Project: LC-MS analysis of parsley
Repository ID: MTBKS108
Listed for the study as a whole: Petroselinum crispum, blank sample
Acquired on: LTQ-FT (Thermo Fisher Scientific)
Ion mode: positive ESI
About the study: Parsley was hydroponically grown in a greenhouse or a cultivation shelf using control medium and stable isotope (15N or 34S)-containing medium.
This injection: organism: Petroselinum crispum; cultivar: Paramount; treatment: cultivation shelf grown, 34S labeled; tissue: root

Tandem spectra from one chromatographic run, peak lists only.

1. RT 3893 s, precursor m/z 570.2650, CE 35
mz_values: [423.3047, 424.2684, 441.1392, 495.2695]
intensity_values: [100.0, 20.9, 16.5, 7.6]

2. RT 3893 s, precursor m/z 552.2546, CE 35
mz_values: [423.3076, 477.2175, 534.2773, 535.2751]
intensity_values: [7.6, 6.9, 100.0, 29.3]

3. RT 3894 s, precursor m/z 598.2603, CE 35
mz_values: [438.3058, 566.3550, 567.2662, 580.7797]
intensity_values: [5.6, 20.8, 100.0, 5.9]

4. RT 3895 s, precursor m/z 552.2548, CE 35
mz_values: [423.3072, 477.2388, 534.2660, 535.2727]
intensity_values: [6.7, 7.1, 100.0, 23.6]

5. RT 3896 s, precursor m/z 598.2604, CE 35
mz_values: [492.2795, 566.5513, 567.2618, 581.3358]
intensity_values: [4.4, 24.8, 100.0, 6.7]

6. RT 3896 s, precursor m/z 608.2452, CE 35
mz_values: [505.2622, 533.0776, 590.2460]
intensity_values: [6.2, 100.0, 7.6]

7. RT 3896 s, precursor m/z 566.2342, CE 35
mz_values: [257.2216, 271.0800, 272.0923, 291.1466, 419.3042, 433.0985, 434.1362, 437.2392, 491.1670, 547.3736, 548.2424]
intensity_values: [16.5, 33.3, 9.0, 7.0, 23.5, 14.1, 5.2, 100.0, 18.0, 4.2, 17.0]

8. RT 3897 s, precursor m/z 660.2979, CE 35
mz_values: [499.1412, 600.3034, 628.2173]
intensity_values: [9.1, 17.3, 100.0]

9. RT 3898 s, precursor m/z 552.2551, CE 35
mz_values: [423.3085, 477.2170, 534.2999, 535.2628]
intensity_values: [6.3, 7.1, 100.0, 23.8]

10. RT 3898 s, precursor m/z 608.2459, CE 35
mz_values: [271.1371, 505.2036, 533.1206, 590.2300]
intensity_values: [4.7, 6.9, 100.0, 6.6]

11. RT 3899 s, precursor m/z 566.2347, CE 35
mz_values: [257.2311, 271.1775, 272.0895, 291.2318, 419.3522, 433.1236, 437.1587, 491.2730, 547.2569, 548.3297]
intensity_values: [18.3, 29.1, 9.3, 7.8, 21.9, 15.9, 100.0, 15.7, 5.4, 17.5]

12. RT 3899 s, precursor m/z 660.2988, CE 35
mz_values: [499.2094, 600.2736, 628.3081]
intensity_values: [7.8, 18.0, 100.0]

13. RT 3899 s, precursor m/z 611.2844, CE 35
mz_values: [393.2017, 399.2616, 417.3802, 464.3286, 465.3900, 481.2228, 482.3505, 535.3679, 536.3029, 557.3223, 561.3445, 575.3043, 593.2643]
intensity_values: [7.3, 11.1, 4.6, 8.5, 4.4, 18.0, 17.4, 8.8, 9.1, 6.7, 4.3, 42.9, 100.0]

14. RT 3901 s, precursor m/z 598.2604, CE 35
mz_values: [566.2769]
intensity_values: [100.0]

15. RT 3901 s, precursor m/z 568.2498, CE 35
mz_values: [258.2064, 259.2321, 293.2571, 308.2214, 326.1752, 388.2763, 403.3002, 406.1085, 421.2366, 422.2867, 437.1997, 438.2165, 439.2822, 475.2966, 492.4549, 493.4710, 494.8783, 549.2703, 550.3011, 551.2557, 558.3384, 559.3465]
intensity_values: [4.6, 6.5, 5.4, 9.1, 9.3, 14.2, 9.8, 7.6, 100.0, 9.6, 9.3, 35.8, 73.3, 8.4, 6.7, 31.1, 4.9, 13.0, 95.7, 6.4, 7.3, 6.0]

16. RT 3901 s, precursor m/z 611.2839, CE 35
mz_values: [393.2245, 399.1778, 464.3342, 465.3287, 481.2513, 482.3165, 535.3095, 536.3154, 548.3535, 557.3080, 561.2783, 575.3519, 593.2817]
intensity_values: [9.1, 14.7, 9.0, 4.6, 45.7, 30.5, 12.4, 10.6, 5.6, 5.7, 4.7, 38.3, 100.0]

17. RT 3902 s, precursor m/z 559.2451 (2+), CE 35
mz_values: [421.6834, 443.3321, 494.1934, 494.9142, 521.0019, 521.8427, 522.4814, 550.1236, 550.9619, 767.4744, 810.5584, 842.4907, 988.4527]
intensity_values: [6.9, 10.8, 44.0, 100.0, 7.5, 27.4, 8.4, 6.0, 7.8, 5.2, 4.3, 15.1, 6.7]

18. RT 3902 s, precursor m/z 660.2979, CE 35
mz_values: [481.1556, 499.2386, 600.3174, 628.2206]
intensity_values: [4.2, 8.5, 15.4, 100.0]

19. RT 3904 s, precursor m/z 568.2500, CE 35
mz_values: [259.1845, 293.1973, 308.0536, 326.1345, 369.2098, 388.3745, 403.2569, 406.4110, 421.2275, 422.3051, 437.5200, 438.3313, 439.3354, 465.3466, 475.3564, 492.5263, 493.3361, 532.4148, 549.5328, 550.2987, 551.2910, 558.5220]
intensity_values: [14.5, 9.0, 6.4, 7.7, 9.1, 20.9, 12.9, 6.7, 89.2, 22.0, 9.8, 37.7, 97.1, 6.5, 7.9, 8.6, 34.8, 6.2, 23.6, 100.0, 6.0, 12.9]

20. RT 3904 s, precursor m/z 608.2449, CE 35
mz_values: [464.2775, 481.2126, 533.0893, 534.1660, 535.2919]
intensity_values: [12.9, 100.0, 4.4, 31.2, 34.5]

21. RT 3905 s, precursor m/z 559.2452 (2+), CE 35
mz_values: [421.5947, 443.4694, 486.2537, 493.9753, 494.8596, 521.0110, 521.8760, 522.5122, 550.7335, 767.3947, 842.5226, 988.4356]
intensity_values: [6.2, 11.6, 4.0, 27.7, 100.0, 6.2, 30.7, 5.2, 12.4, 4.4, 12.8, 5.3]

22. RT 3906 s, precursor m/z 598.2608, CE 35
mz_values: [341.2864, 437.3455, 491.1959, 548.4114, 566.2488]
intensity_values: [5.1, 10.5, 10.5, 8.3, 100.0]

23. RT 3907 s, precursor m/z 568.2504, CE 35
mz_values: [184.0048, 259.0945, 274.2216, 275.2365, 293.2530, 308.2092, 336.2390, 369.3027, 388.2699, 403.2977, 406.3934, 421.2928, 422.2777, 438.3616, 439.2679, 465.2924, 475.3624, 493.3636, 532.3948, 549.4101, 550.2945, 551.3322]
intensity_values: [7.0, 20.3, 5.3, 6.6, 16.8, 6.7, 5.4, 14.7, 27.7, 7.1, 5.9, 51.2, 37.4, 18.3, 100.0, 8.2, 9.1, 39.0, 5.0, 14.3, 94.1, 7.1]

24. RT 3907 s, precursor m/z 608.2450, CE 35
mz_values: [479.2733, 480.2036, 505.2427, 506.3177, 533.2021, 534.1943, 590.3073, 591.3467]
intensity_values: [16.3, 5.3, 5.7, 7.0, 100.0, 70.7, 10.0, 6.5]

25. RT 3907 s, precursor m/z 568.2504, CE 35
mz_values: [389.3137, 423.3034, 440.2604, 441.2939, 494.1936, 495.2999, 551.2855, 552.3658]
intensity_values: [4.4, 100.0, 16.4, 18.6, 5.3, 12.5, 29.0, 12.7]

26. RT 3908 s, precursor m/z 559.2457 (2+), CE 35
mz_values: [421.7288, 442.7105, 443.3195, 485.9593, 493.9869, 494.7636, 495.3841, 521.2870, 521.9046, 522.5369, 550.6933, 767.3618, 810.5298, 842.4297, 843.4721, 988.6015]
intensity_values: [5.3, 5.6, 10.7, 5.1, 33.6, 100.0, 15.3, 15.5, 23.4, 5.0, 12.3, 4.8, 4.2, 16.9, 4.3, 5.4]

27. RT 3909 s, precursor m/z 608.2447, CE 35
mz_values: [479.2623, 480.3110, 505.2416, 506.2565, 533.1632, 534.1403, 590.2231, 591.2404]
intensity_values: [16.2, 5.4, 7.0, 4.6, 100.0, 70.0, 10.5, 8.6]

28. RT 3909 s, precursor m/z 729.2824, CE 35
mz_values: [279.2657, 305.1380, 322.1895, 451.3266, 581.3563, 582.3646, 599.2769, 600.4100, 711.3143]
intensity_values: [9.9, 4.1, 12.1, 17.2, 19.9, 7.2, 19.3, 100.0, 5.0]

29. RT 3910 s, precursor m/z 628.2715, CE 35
mz_values: [350.2607, 378.2509, 453.2996, 471.2997, 481.2288, 499.3143, 553.3745, 600.3256]
intensity_values: [8.8, 28.9, 19.6, 9.7, 100.0, 11.7, 22.7, 8.0]

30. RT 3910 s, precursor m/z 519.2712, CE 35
mz_values: [193.1016, 200.0339, 205.1221, 206.1537, 233.0925, 245.0507, 271.1829, 272.2148, 284.2711, 325.2404, 326.3061, 343.3296, 433.1985, 501.2667, 502.4669]
intensity_values: [21.9, 4.0, 44.9, 4.5, 33.3, 4.2, 24.8, 8.3, 34.3, 5.6, 17.4, 100.0, 4.0, 10.8, 6.2]

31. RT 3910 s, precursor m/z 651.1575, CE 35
mz_values: [271.0425, 403.2786, 433.1299, 519.1855, 565.2423]
intensity_values: [100.0, 5.3, 4.9, 60.1, 4.1]

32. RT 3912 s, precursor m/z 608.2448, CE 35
mz_values: [479.2490, 480.3896, 505.2530, 506.3071, 533.1360, 534.2186, 590.2292, 591.3043]
intensity_values: [13.2, 6.9, 4.2, 7.4, 60.9, 100.0, 7.6, 11.2]

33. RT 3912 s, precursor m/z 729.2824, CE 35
mz_values: [279.1712, 322.1270, 451.2084, 581.3148, 582.3370, 600.2468, 711.3967]
intensity_values: [7.0, 13.5, 19.2, 11.0, 5.6, 100.0, 5.5]

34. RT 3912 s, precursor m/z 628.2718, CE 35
mz_values: [350.2986, 378.2578, 409.3888, 453.2662, 471.3526, 481.2386, 499.2495, 525.3990, 553.4045, 600.3371, 610.3502]
intensity_values: [10.8, 34.3, 5.3, 19.9, 7.1, 100.0, 14.3, 4.2, 21.8, 7.3, 5.4]

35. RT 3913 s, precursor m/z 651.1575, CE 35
mz_values: [271.1826, 433.1573, 519.1993]
intensity_values: [100.0, 6.2, 58.6]

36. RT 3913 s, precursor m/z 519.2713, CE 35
mz_values: [193.1070, 205.0918, 206.0636, 219.0164, 233.0950, 271.0735, 272.2296, 284.2948, 325.2899, 326.3114, 343.2728, 433.0750, 501.3869]
intensity_values: [17.4, 42.5, 4.4, 4.4, 23.4, 28.9, 4.2, 31.9, 6.8, 12.3, 100.0, 6.4, 12.0]

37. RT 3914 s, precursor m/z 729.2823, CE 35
mz_values: [279.2127, 305.1320, 322.1513, 451.1929, 581.4203, 582.3727, 599.4301, 600.3785, 711.3897]
intensity_values: [7.9, 4.8, 10.1, 20.7, 7.6, 7.0, 12.6, 100.0, 6.0]

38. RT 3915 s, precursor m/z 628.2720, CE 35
mz_values: [350.3629, 378.2214, 409.4029, 453.2472, 471.2895, 481.2420, 499.1680, 553.4388, 600.3318, 610.2292]
intensity_values: [11.2, 39.6, 4.9, 22.9, 9.6, 100.0, 16.7, 23.1, 9.5, 7.2]

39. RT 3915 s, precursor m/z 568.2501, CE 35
mz_values: [184.0452, 223.1429, 259.2282, 275.1550, 293.2238, 341.2143, 369.2057, 370.3344, 388.3330, 389.2952, 421.2709, 422.2177, 423.3209, 439.2665, 440.2886, 465.1811, 493.2276, 494.2629, 522.2245, 532.1794, 550.2823, 551.3240]
intensity_values: [14.1, 6.8, 24.4, 9.1, 27.7, 5.8, 34.7, 7.0, 35.7, 6.1, 37.4, 87.6, 17.5, 75.1, 16.9, 20.1, 41.2, 10.5, 6.6, 6.2, 100.0, 45.3]

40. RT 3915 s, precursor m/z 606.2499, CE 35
mz_values: [503.2366, 531.1789, 588.2049]
intensity_values: [8.2, 100.0, 10.6]

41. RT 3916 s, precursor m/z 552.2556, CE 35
mz_values: [279.2698, 372.3513, 405.3182, 423.2806, 477.2483, 534.3533, 542.6182, 543.2803]
intensity_values: [29.3, 18.8, 29.2, 28.9, 15.8, 100.0, 4.5, 4.3]

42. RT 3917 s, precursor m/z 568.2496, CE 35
mz_values: [183.9774, 223.1619, 259.2421, 275.2316, 293.2346, 341.2315, 369.2347, 370.3267, 388.3036, 389.2676, 403.1422, 404.3639, 421.4015, 422.2622, 423.3044, 439.2776, 440.3727, 465.2599, 493.2889, 494.3185, 550.3318, 551.2988]
intensity_values: [17.0, 9.0, 27.0, 8.6, 29.0, 7.0, 37.0, 6.3, 30.3, 6.0, 5.7, 6.2, 43.8, 74.6, 17.5, 69.0, 17.6, 20.6, 40.8, 8.8, 100.0, 45.7]

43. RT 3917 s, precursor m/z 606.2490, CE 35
mz_values: [503.2895, 531.0978, 588.2889]
intensity_values: [6.5, 100.0, 8.6]

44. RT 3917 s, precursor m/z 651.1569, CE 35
mz_values: [271.1476, 519.2441, 565.1382]
intensity_values: [100.0, 75.2, 7.0]

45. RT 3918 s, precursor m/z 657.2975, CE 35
mz_values: [276.2352, 325.1916, 406.0554, 448.3671, 477.3140, 480.2241, 489.5323, 528.4551, 531.7530, 550.1328, 564.3732, 581.6376, 582.2979, 592.2152, 624.5911, 625.4406, 637.2617, 638.7938, 639.4279, 648.0725, 648.7061, 650.0792]
intensity_values: [18.9, 21.4, 16.2, 27.9, 24.7, 15.1, 15.3, 50.2, 21.5, 37.7, 27.3, 24.9, 73.8, 28.8, 18.9, 100.0, 17.6, 79.5, 75.4, 39.8, 37.5, 18.9]

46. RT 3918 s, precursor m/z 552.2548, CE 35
mz_values: [243.2662, 279.2111, 372.3215, 405.1913, 423.2559, 477.3373, 534.1883, 542.5981]
intensity_values: [4.3, 35.6, 22.3, 46.2, 43.3, 11.2, 100.0, 8.2]

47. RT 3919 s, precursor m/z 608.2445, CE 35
mz_values: [505.1961, 533.1047, 590.1535]
intensity_values: [8.6, 100.0, 8.9]

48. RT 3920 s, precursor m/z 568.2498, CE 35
mz_values: [183.9990, 223.1571, 259.1478, 275.2794, 293.2064, 294.2527, 341.3149, 369.2585, 370.3953, 388.3004, 389.3225, 404.2823, 421.3908, 422.2755, 423.3475, 439.2628, 440.3991, 465.2503, 493.2744, 494.3026, 550.3168, 551.2996]
intensity_values: [19.0, 8.8, 24.4, 7.7, 33.9, 5.7, 7.4, 34.7, 6.2, 35.6, 7.2, 6.4, 41.3, 80.3, 16.5, 63.4, 12.0, 18.5, 39.7, 9.1, 100.0, 41.7]

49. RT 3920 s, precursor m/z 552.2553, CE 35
mz_values: [191.0730, 261.2364, 274.2028, 279.1923, 372.3521, 405.2664, 423.2715, 477.2976, 514.3987, 533.4983, 534.2740, 542.3902, 543.1035]
intensity_values: [7.6, 6.3, 6.0, 43.5, 38.7, 73.3, 65.0, 17.1, 4.4, 12.7, 100.0, 4.3, 12.5]

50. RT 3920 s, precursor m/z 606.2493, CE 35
mz_values: [503.2108, 531.1226, 588.2579]
intensity_values: [5.5, 100.0, 14.2]

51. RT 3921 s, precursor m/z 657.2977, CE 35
mz_values: [404.3353, 404.9876, 450.3364, 477.2081, 482.5366, 501.4147, 510.1791, 527.4462, 557.2224, 563.6211, 577.2356, 581.9646, 584.5782, 608.2280, 620.4673, 624.5658, 625.4134, 638.8250, 639.4765, 646.8957, 647.7905, 648.4894]
intensity_values: [23.0, 44.2, 24.3, 24.3, 24.5, 27.3, 36.2, 64.5, 22.9, 21.6, 25.7, 55.0, 24.9, 58.6, 24.6, 42.4, 40.0, 91.7, 65.5, 56.6, 100.0, 32.1]

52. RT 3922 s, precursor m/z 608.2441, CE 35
mz_values: [505.1652, 533.1666, 590.1522]
intensity_values: [8.3, 100.0, 9.9]

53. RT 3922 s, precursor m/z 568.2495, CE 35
mz_values: [184.0426, 223.1104, 259.2122, 260.2765, 275.1172, 293.2087, 336.2195, 369.2231, 370.2407, 388.2068, 389.3345, 404.3794, 421.2623, 422.2755, 423.2455, 439.2497, 440.3074, 465.2627, 493.2805, 494.3090, 550.3173, 551.3401]
intensity_values: [16.8, 5.1, 20.1, 5.0, 6.8, 23.9, 5.0, 31.2, 6.4, 32.0, 5.5, 5.2, 29.0, 69.0, 13.9, 58.8, 10.5, 15.9, 36.7, 9.1, 100.0, 36.3]

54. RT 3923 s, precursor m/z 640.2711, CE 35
mz_values: [331.2747, 460.7657, 461.3928, 475.2715, 479.3655, 493.2576, 494.2296, 511.1282, 565.2526, 608.4395, 622.4023]
intensity_values: [5.7, 19.0, 100.0, 35.4, 31.7, 93.3, 5.2, 82.7, 50.1, 41.3, 25.5]

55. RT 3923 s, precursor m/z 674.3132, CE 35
mz_values: [494.4927, 495.2848, 513.2348, 599.3973, 624.3107, 641.6434, 642.3673, 656.3627]
intensity_values: [6.0, 12.7, 71.1, 5.3, 7.4, 23.7, 100.0, 5.2]

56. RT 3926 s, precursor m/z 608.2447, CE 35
mz_values: [505.2473, 533.1104, 590.1769]
intensity_values: [7.3, 100.0, 9.7]

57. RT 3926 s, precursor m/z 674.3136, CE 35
mz_values: [494.1551, 495.3430, 513.1716, 599.4249, 624.3192, 641.1662, 642.2927]
intensity_values: [5.0, 10.5, 65.1, 8.3, 7.1, 7.5, 100.0]

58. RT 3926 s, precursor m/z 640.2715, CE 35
mz_values: [331.2983, 461.2529, 475.3699, 479.3254, 493.2203, 494.2174, 511.2197, 565.3463, 608.4233, 622.3162]
intensity_values: [4.4, 100.0, 33.4, 30.7, 89.6, 5.3, 68.4, 43.4, 39.5, 15.9]

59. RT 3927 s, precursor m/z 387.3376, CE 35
mz_values: [176.0440, 188.0883, 231.2043, 299.2649, 328.3223]
intensity_values: [13.0, 90.1, 6.0, 4.4, 100.0]

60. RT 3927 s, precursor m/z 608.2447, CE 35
mz_values: [463.2733, 464.2752, 481.2863, 533.0683, 534.3587, 535.3137, 550.2697, 592.3266]
intensity_values: [5.6, 11.7, 100.0, 4.3, 21.9, 58.0, 5.8, 11.8]
